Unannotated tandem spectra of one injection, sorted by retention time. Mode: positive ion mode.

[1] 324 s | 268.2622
major, 50-100%: 268.2604
moderate, 10-50%: 117.0712	245.1248	229.1176	111.0822	207.1688	209.1104	155.0991	155.1437	205.1992	250.1784	173.0908	223.1361	179.0838	143.1032	159.1156	83.0914	135.1090

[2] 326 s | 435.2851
major, 50-100%: 435.2849
moderate, 10-50%: 121.0407	417.2732	157.0835	418.2674	341.1360	323.1212	357.2491	195.0970	111.1199	275.2405	320.1573	359.1515	136.0928	273.1634	124.1326	352.1747	149.1294

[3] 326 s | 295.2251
major, 50-100%: 277.2178	279.2273	97.0668
moderate, 10-50%: 177.1312	161.1316	261.2291	159.1256	119.1191	155.1016	121.0972	165.1318	112.0838	139.1079	182.1266	107.0858	84.0855	197.1750	251.1769

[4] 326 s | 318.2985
major, 50-100%: 318.2956	95.0833	243.1835	271.1093	281.2089	89.0604	211.1072
moderate, 10-50%: 197.1498	267.2360	263.1797	205.0569	217.0932	136.1230	235.1690	303.2355	173.0855	174.1175	189.1303

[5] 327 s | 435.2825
major, 50-100%: 435.2832
moderate, 10-50%: 155.1090	417.2732	245.1404	105.0303	139.0462	247.2020	372.7919	175.0903	417.3042	184.1092	290.2442	175.1552	180.0961	161.1330	221.1481	337.2098	369.1393

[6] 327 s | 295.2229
major, 50-100%: 277.2175	279.2346	149.0905	224.1052	233.2159	189.1357	137.1361	153.1618	140.0284	219.2072	231.2136	244.0553	193.1151	241.1017
moderate, 10-50%: 107.0939	165.1251	184.0094	101.0593

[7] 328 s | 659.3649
major, 50-100%: 175.1363	117.0898	623.3475	103.0816	657.4761
moderate, 10-50%: 369.1891	349.2657	233.1733	209.1238	623.4245	113.0751	383.2060	238.2519	191.1053	273.0977	345.0854	446.2971	245.1299

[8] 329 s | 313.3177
major, 50-100%: 268.2639
moderate, 10-50%: 269.2603	272.1391	121.1059	218.1102	239.0563	253.1759	306.1779	118.0842	126.8761	155.1114	215.0826	98.0662	295.2210	279.2330	100.0844	141.0865	271.2053

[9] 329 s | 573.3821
major, 50-100%: 171.0992	385.2062	289.1377	557.3708	557.3179	555.3096	571.2783	559.3187	553.2864	291.1863	521.4338	369.2222	488.1422	129.0867	247.1237	426.2229	415.2302	557.2894

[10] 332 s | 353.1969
major, 50-100%: 183.1687	179.1449	227.1118	262.2289	331.2041	351.2573	261.2480	99.0608	240.1579	101.0632	205.1165	136.1298	240.2010	341.1562	163.1249
moderate, 10-50%: 109.0986	205.0880	331.2892

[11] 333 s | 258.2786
major, 50-100%: 258.2805	76.0391
moderate, 10-50%: 183.1694	189.1071	179.0814	157.0937	97.0611	97.0993	134.0507	184.1783	204.0649	143.0416	217.0847	247.9312	186.1082
minor, 0-10%: 196.1104

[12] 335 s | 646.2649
major, 50-100%: 337.1034	149.0587
moderate, 10-50%: 315.1210	150.0635	332.1473
minor, 0-10%: 316.1217	333.2038	331.1868	643.4062	338.1082	333.1549	322.1952	644.2952	335.1969	378.1230	332.1868	139.0915	328.9203

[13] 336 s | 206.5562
major, 50-100%: 195.0465	105.0309	197.0092
moderate, 10-50%: 204.0528	205.0081	179.0010	189.1600	176.9669	120.1603	144.0103	165.0114	75.0511	160.9838	180.9906	162.0145
minor, 0-10%: 189.2037

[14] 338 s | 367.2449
major, 50-100%: 367.2445
moderate, 10-50%: 351.2576	365.1440	345.1915	95.0988	365.2435	178.0929	313.1955	311.1724	136.1323	365.6833	287.2278	263.1958	133.1062	296.1533	365.1969	127.0733	337.1368

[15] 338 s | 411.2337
major, 50-100%: 411.2312
moderate, 10-50%: 409.2223	187.1562	364.2516	203.1541	189.0510	125.0668	371.3846	215.1206	231.2166	213.0497	201.1541	363.2014	150.0387	254.1798	228.2676	195.0370	171.1374

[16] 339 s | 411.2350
major, 50-100%: 411.2291
moderate, 10-50%: 286.6929	395.2557	163.1481	387.2582	213.1662	294.1184	211.0996	373.2287	407.8996	249.1158	341.1571	359.1823	179.1347	375.2954	95.0815	233.1222	319.1911

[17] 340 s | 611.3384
major, 50-100%: 609.3243	282.2776	300.2935
moderate, 10-50%: 611.3442	194.1275	264.2838	423.2981	174.1044	108.0857	189.1139	337.1150	339.1877	357.1802	533.3629	283.2821	608.8570	159.0666	453.2509

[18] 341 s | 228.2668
major, 50-100%: 228.2680
minor, 0-10%: 133.1039	107.0280	204.7921	127.1069	109.1007	213.0815	173.0959	167.1045	123.1180	209.1217	184.1711	189.0017	74.9307	145.1100	105.0262

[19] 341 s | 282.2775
major, 50-100%: 215.1264	223.1330	125.1334	109.0695	263.2021	121.0971	167.1354	229.2017	241.1509	263.1634	155.1362	191.0624	97.0667	113.0941	133.0649	183.1097	99.1123	263.2302

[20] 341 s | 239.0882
major, 50-100%: 239.0901
moderate, 10-50%: 163.0748	217.1224	228.1466	149.0613	218.1224	105.0710	227.1089	199.0355	221.1805	87.0829	121.0971	218.0959	159.0428	99.0826	142.0753	179.1742	133.0993

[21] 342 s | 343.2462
major, 50-100%: 343.2413
moderate, 10-50%: 301.1819	327.2008	240.2295	111.0465	163.0747	332.1438	85.1093	135.1136	209.1102	279.2421	185.1274	213.2237	124.9956	283.2358	131.0797	226.2080	261.2389

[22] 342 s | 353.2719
major, 50-100%: 331.1875
moderate, 10-50%: 261.2221	99.0648	315.2013	313.1775	217.1224	243.2119	129.0890	182.1534	332.1877	331.2838	109.0675	132.1104	161.1266	215.0710	181.1273	275.3030	344.7087

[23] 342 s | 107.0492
major, 50-100%: 107.0491
moderate, 10-50%: 83.1258	88.2836	88.0391

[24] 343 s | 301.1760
major, 50-100%: 301.1798	282.2753	226.2132
moderate, 10-50%: 227.2168	271.1400	283.2795	247.9089	285.2502	131.0843	149.1342	189.0072	271.2284	197.1442	100.0765	135.0813	253.0812	297.1085	126.1317

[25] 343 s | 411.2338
major, 50-100%: 411.2362	283.1786
moderate, 10-50%: 109.0976	409.2010	276.7828	393.1989	221.0623	185.1572	409.3288	142.1227	317.2012	391.1990	279.1857	189.0975	89.0623	193.1344	207.0829	262.1937

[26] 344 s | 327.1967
major, 50-100%: 105.0696
moderate, 10-50%: 171.0153	222.9017	149.0882	76.0395	174.1385	185.0221	137.1384	156.1382	199.0536	142.0849	285.2738	111.1095	95.0794	144.0894	121.0994	205.1964	149.0615

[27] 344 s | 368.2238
major, 50-100%: 345.2118	327.1984
moderate, 10-50%: 328.2016	347.2096	346.2114	117.0863	93.0685	351.2950	366.2919	199.0473	211.1477	95.0484	294.2816	125.0557	119.0866	167.1047	109.0990	121.1016

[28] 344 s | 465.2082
major, 50-100%: 449.3063	251.1513	442.2009	339.1584	185.0951	193.0829	125.0980	437.1907	181.1301	148.0777	445.3233	184.0688	422.2722	116.0732	340.1989	97.0624	166.1219	102.0670

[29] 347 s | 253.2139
major, 50-100%: 235.2084	161.1346	217.1936	165.1242	236.2128	97.1012	179.1414	121.1052	99.1203	137.0966	237.1854	227.1301	141.1277	147.1093	165.1676	197.1834
moderate, 10-50%: 119.0853	169.1261

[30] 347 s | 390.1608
major, 50-100%: 385.1534	367.1521	287.1925
moderate, 10-50%: 305.1973	107.0898	191.1038	99.0491	261.1801	335.7733	369.2197	371.2661	179.1185	253.2042	371.1849	117.0884	269.1699	243.1340	287.0124

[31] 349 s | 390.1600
major, 50-100%: 287.1956	367.1363	349.1261	241.1470	368.1498	123.1181	335.2962	385.1515	269.1775	83.0860	387.7429	238.2305	290.1800	343.2085
moderate, 10-50%: 242.1554	125.1335	190.9829	243.1545

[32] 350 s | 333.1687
major, 50-100%: 253.2143	255.2268	280.2830	133.1002
moderate, 10-50%: 331.1795	241.1697	137.0663	294.1248	105.0365	173.0568	263.0830	151.1096	121.1213	227.1959	161.1319	249.2222	313.1956	279.0928

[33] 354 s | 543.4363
major, 50-100%: 272.2209
moderate, 10-50%: 90.0546	273.2240
minor, 0-10%: 183.1741

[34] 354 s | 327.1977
major, 50-100%: 211.1393	139.0719	147.1167	93.0743	161.1415	252.9994	143.1058	115.1457	105.0692	125.0959	251.1971	199.0444	310.2317	123.0808	185.0271	186.1759	307.2682	309.2122

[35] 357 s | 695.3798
major, 50-100%: 359.1844	148.9866
moderate, 10-50%: 360.1902	341.2672
minor, 0-10%: 167.0002	359.1105	693.4250	149.9884	99.0441	181.1272	361.1853	359.2361	244.1775	342.2820	291.8243	581.4673	149.0181	343.2691

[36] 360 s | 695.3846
major, 50-100%: 359.1842	148.9867
moderate, 10-50%: 360.1895	341.2656	421.2182	150.9837
minor, 0-10%: 520.2410	422.2248	342.2746	397.2180	258.2623	157.0959	264.1157	109.0613	387.2401	504.2872	278.2247	157.0685

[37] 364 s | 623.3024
major, 50-100%: 621.4173	623.3013
moderate, 10-50%: 621.3249	331.1195	171.1271	199.1198	121.1016	263.1378	274.1763	281.1656	165.0935	247.8870	343.1016	468.2731	89.0623	151.0680	193.0930	397.6778

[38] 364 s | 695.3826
major, 50-100%: 359.1851	148.9890
moderate, 10-50%: 360.1934	341.2679	693.3847	693.4500	149.9998	361.1871	381.2683	345.1704	315.1984	379.2293	183.1314	611.3414	214.1276	137.0895	175.0947	296.2868

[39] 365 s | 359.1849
major, 50-100%: 357.2635	148.9866	359.1859
moderate, 10-50%: 269.2416	163.0740	357.3557	164.0709	179.0919	219.2485	296.2942	105.0344	125.1291	327.7029	150.9897	226.2045	129.0530	307.1355	99.1223

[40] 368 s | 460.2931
major, 50-100%: 363.3098
moderate, 10-50%: 364.3169	380.3377	195.1219
minor, 0-10%: 97.0969	381.3408	133.0854	89.0610	250.9290	363.3785	365.3195	107.0733	381.1245	268.1629	392.1795	111.0465	364.4269	371.1606

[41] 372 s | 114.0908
major, 50-100%: 114.0907
moderate, 10-50%: 101.9604

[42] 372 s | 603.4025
major, 50-100%: 603.4073
moderate, 10-50%: 601.4341	407.3527	105.0689	107.0876	601.3860	135.0604	516.3575	195.1312	498.1319	600.3823	309.1721	332.2379	89.0574	145.1004	227.1391	321.2427	589.3456

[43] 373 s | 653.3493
major, 50-100%: 653.3488
moderate, 10-50%: 139.0726	651.3873	365.1467	465.2394	327.1833	109.0695	328.8550	459.2740	212.1191	261.1356	305.2011	428.2855	468.3070	395.2312	451.2871	85.1020	343.1602

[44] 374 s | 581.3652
major, 50-100%: 581.3625
moderate, 10-50%: 365.1347	366.1374	150.0242	579.3367	481.2253	196.1325	398.2173	245.1312	579.1459	578.3470	155.9917	157.1160	227.1234	123.1138	213.1427	510.2871	199.0862

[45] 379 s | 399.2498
major, 50-100%: 299.1596	283.2582	116.0729	337.2398	193.0851	219.1753	243.0833	377.6832
moderate, 10-50%: 95.0874	105.0733	257.1077	123.1212	350.1155	239.2107	99.0057	154.0910	346.2097	353.2096

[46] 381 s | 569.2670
major, 50-100%: 569.2648
moderate, 10-50%: 489.3136	251.0838
minor, 0-10%: 490.3075	566.3137	233.0690	402.2532	313.2014	567.3250	173.0882	255.2363	331.2133	287.1909	189.0520	215.1304	514.3860	530.3740	125.1335

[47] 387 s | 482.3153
major, 50-100%: 482.3125	283.2584
moderate, 10-50%: 183.0668	357.2703	331.0688	436.7901	384.2089	340.7233	259.1351	207.1287	218.0902	391.2147	77.0203	444.2752	109.1111	178.1115	240.0995	303.1524

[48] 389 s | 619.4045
major, 50-100%: 619.4108	617.8953	133.0887
moderate, 10-50%: 467.7059	617.3962	203.0891	313.7167	317.2086	210.1208	164.1016	350.1561	172.1116	320.2198	433.7340	168.1059	190.1132	547.0115	320.1754

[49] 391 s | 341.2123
major, 50-100%: 341.2145
moderate, 10-50%: 95.0853	125.0646	319.2226	111.0424	105.0344	85.1040	105.0813	245.2245	267.1945	323.2081	240.2274	307.2540	308.1466	227.0521	295.1895	182.1696	209.0616

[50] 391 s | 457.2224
major, 50-100%: 457.2206
moderate, 10-50%: 234.2311	317.0880	440.3651	125.0998	229.1959	105.0691	229.2320	261.1488	377.3851	455.1939	251.1433	425.3087	249.1531	455.3798	93.0704	384.6996	217.1577

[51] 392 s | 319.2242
major, 50-100%: 319.2225
moderate, 10-50%: 191.8245	301.1864	199.1367	257.2284	184.0769	99.0807	284.2708	197.1555	263.0863	302.2292
minor, 0-10%: 203.1457	187.1426	301.2174	278.1538	240.1890	284.9919	83.0824

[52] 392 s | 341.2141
major, 50-100%: 323.2583	339.2463	91.0506	159.0078	283.2896	113.0667	136.0280	163.0784	114.0857	279.2251	153.0856	113.1386	151.1169	321.0865	115.0869	276.2408	137.1385	313.2273

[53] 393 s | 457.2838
major, 50-100%: 377.3233
moderate, 10-50%: 195.1226	378.3237	177.1095	395.1751	315.2257	271.2677	413.1872	455.3057	396.1835	133.0883	89.0579	171.1036
minor, 0-10%: 379.3385	333.2297	340.1070	377.1556	143.1031

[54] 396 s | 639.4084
major, 50-100%: 639.4067
moderate, 10-50%: 353.2620
minor, 0-10%: 555.3225	636.4628	309.1488	215.0895	265.2508	553.2914	637.3699	553.3456	636.3793	624.4505	349.1965	166.0928	471.3752	221.1894	157.0909	149.0832

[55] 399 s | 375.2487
major, 50-100%: 375.2516
moderate, 10-50%: 169.1976	85.0965	207.1286	111.1198	95.0851	211.1099	157.1581	314.2022	136.0672	353.7430	356.3200	167.0711	336.2538	315.1826	147.1212	289.1782	353.2422

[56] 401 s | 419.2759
major, 50-100%: 419.2751	311.3040	201.1485	407.7498
moderate, 10-50%: 169.0166	201.1321	179.1049	417.3750	170.0130	102.0668	283.2657	105.0709	89.0603	132.1075	389.2547	128.1105	133.0910	177.1146

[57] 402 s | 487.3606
major, 50-100%: 487.3605
minor, 0-10%: 360.8030	485.3465	186.1266	217.1574	485.3121	197.1217	484.3691	479.2625	393.0841	299.1911	383.2538	247.1548	485.2694	111.0799	151.1436	453.3078	145.1243

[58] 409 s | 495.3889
major, 50-100%: 133.0871	495.3817	413.3204	177.1127	105.0690	331.1591
moderate, 10-50%: 493.3492	135.1159	483.9220	328.2043	385.2532	362.2169	117.0901	221.1569	244.1609	324.2643	481.5286	129.0535

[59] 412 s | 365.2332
major, 50-100%: 239.2361	221.2173
moderate, 10-50%: 240.2408	95.0834	123.1121	83.0889	141.1645	133.0879	189.1666	165.1661	109.0996	363.2427	331.2243	97.0981	275.2569	85.1048	175.8345	217.0931

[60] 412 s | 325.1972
major, 50-100%: 325.1971
minor, 0-10%: 275.2437	290.1832	242.1894	292.1778	273.2619	295.2234	128.1017	175.1157	289.2967	127.1473	117.0561	269.1599	142.8868	197.2112	125.0912	265.2508	127.0733

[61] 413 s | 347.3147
major, 50-100%: 187.1588	345.2368	151.0922	163.1453	237.2250	284.1601	114.1324	179.1849	300.2506	243.1989	116.9873	287.2446	193.1521	281.2482	321.1931	155.1398	282.2532	285.2839

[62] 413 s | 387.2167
major, 50-100%: 148.9870	385.2910	166.9989
moderate, 10-50%: 179.1423	325.2387	149.9960	228.1016	113.0434	135.1182	326.1966	272.2475	318.1578	331.2424	186.1350	372.2701	248.1343	145.0622	267.0800

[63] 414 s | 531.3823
major, 50-100%: 531.3853
moderate, 10-50%: 529.3461	161.1323
minor, 0-10%: 409.3169	451.3224	123.1212	313.1606	359.2226	377.2455	205.1250	145.1003	470.3870	186.1321	235.1961	308.2055	529.2339	241.1909	91.0542

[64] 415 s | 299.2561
major, 50-100%: 299.2604	135.1101	127.1121	281.2507	225.1809	155.1435	95.0929	211.1792	83.0895	193.1535	297.1934	223.0498	119.0860	282.2771	263.2344	242.0932	214.0924
moderate, 10-50%: 85.0543

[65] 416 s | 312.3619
major, 50-100%: 312.3600
minor, 0-10%: 290.1629	76.0396	111.1159	155.1362	299.0132	239.2354	149.1342	197.1498	162.0705	293.2628	149.0541	95.0840	121.1038	205.1252	296.2593	253.2520	287.1166

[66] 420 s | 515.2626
major, 50-100%: 515.2610
moderate, 10-50%: 513.3563
minor, 0-10%: 215.1403	239.0906	453.3448	227.9578	397.2621	396.3196	124.0840	171.1128	239.1551	453.3112	411.3151	123.0785	186.1202	329.2307	364.2368	341.3037

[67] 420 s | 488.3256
major, 50-100%: 391.3430
moderate, 10-50%: 392.3508	133.0886	195.1223	408.3643	407.8432	291.1326	109.0635	136.9221	141.1718	453.3131	132.0992	110.1102	115.0859	149.1296	335.1436	187.1129	258.1699

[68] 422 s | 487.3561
major, 50-100%: 487.3602
minor, 0-10%: 391.3427	186.1236	484.8006	171.1161	95.0423	380.2353	123.1244	289.1167	180.0956	485.8205	455.3341	179.1019	447.8805	193.1608	413.3195	311.2907	408.3796

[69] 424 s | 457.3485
major, 50-100%: 457.3479
moderate, 10-50%: 95.0838
minor, 0-10%: 311.2538	225.2103	294.2095	97.0980	388.2356	452.1404	117.0925	189.1573	304.7220	413.2434	439.3090	448.9251	238.0337	261.2254	120.1038	316.2102

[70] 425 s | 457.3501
major, 50-100%: 457.3488
minor, 0-10%: 163.1427	133.0957	135.1186	185.0741	217.1341	83.0841	313.1321	311.2521	184.1253	160.9084	279.2288	355.2365	117.0926	123.0850	142.0895	281.2221	332.0750

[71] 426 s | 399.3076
major, 50-100%: 399.3069
moderate, 10-50%: 397.2507	135.1228	340.7526	129.0936	240.1056	99.0450	239.2224	123.1181	259.1959
minor, 0-10%: 108.1435	273.2389	227.1329	317.2896	246.1311	382.3518	187.0332	381.3457

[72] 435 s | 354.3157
major, 50-100%: 331.3022	131.0880	354.3113	99.0604	101.0412	195.1081	102.0407	333.1915	333.3096	332.3027	82.0725	89.0434	121.1037	245.2273	338.3454	82.0041	148.0775
moderate, 10-50%: 107.0486

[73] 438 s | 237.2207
major, 50-100%: 237.2179	219.2026
moderate, 10-50%: 125.0959	141.1270	220.2181	135.1243	194.9568	97.1002	141.1718	173.1015	153.1226	129.1186	163.0744	149.1304	123.1139	179.0043	223.7426	123.1381

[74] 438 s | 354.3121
major, 50-100%: 354.3096	332.3039	331.3114	90.0562	99.0610	181.0844	333.3033
moderate, 10-50%: 338.3461	283.1193	156.1682	149.1320	225.8468	179.0974	237.1182	195.0665	313.1874	98.9760	252.2158

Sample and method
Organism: Homo sapiens
MS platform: maXis
Method: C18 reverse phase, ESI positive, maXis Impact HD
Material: skin swab, pinky finger
Extract: ethanol-water (1:1)
Clinical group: healthy
Dataset: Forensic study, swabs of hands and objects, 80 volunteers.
